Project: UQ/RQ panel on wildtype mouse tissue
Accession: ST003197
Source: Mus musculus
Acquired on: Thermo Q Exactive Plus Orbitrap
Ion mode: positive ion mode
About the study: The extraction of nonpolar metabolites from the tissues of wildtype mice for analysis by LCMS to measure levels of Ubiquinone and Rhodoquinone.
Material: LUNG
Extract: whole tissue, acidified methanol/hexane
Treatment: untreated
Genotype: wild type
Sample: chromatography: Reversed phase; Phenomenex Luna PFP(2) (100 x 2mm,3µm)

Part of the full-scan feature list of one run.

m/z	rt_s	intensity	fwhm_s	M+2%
836.582	2	3.8e4	1	-
766.542	7	1.3e4	2	-
766.547	12	1.3e4	11	-
838.541	12	1.4e4	11	-
812.616	15	1.4e4	6	-
813.681	17	1.4e4	1	-
814.526	28	1.4e4	1	-
759.569	28	1.7e4	5	-
744.575	28	1.3e4	4	-
678.481	28	2.1e4	4	-
840.568	28	2.0e4	6	-
807.575	28	1.5e4	4	-
846.618	28	1.4e4	2	-
672.527	28	1.3e4	4	-
813.697	28	2.7e4	5	-
759.575	28	1.9e4	4	-
774.598	28	1.4e4	5	-
746.576	28	1.4e4	4	-
768.558	28	1.3e4	4	-
837.560	29	3.5e4	8	-
812.523	29	3.4e4	3	-
844.693	29	2.8e4	4	-
720.557	29	2.8e4	3	-
812.621	29	2.5e4	4	-
692.524	29	2.4e4	3	-
816.714	29	2.2e4	7	-
870.701	29	2.2e4	4	-
808.584	29	1.9e4	4	-
722.503	29	1.8e4	3	-
641.367	29	1.6e4	3	-
729.422	29	1.5e4	2	-
928.773	29	1.5e4	3	-
685.386	29	1.4e4	1	-
752.522	29	1.4e4	4	-
718.541	29	1.4e4	3	-
600.472	29	1.4e4	3	-
708.500	29	2.5e4	4	-
766.546	29	2.3e4	4	-
819.601	29	1.8e4	6	-
848.625	29	1.6e4	3	-
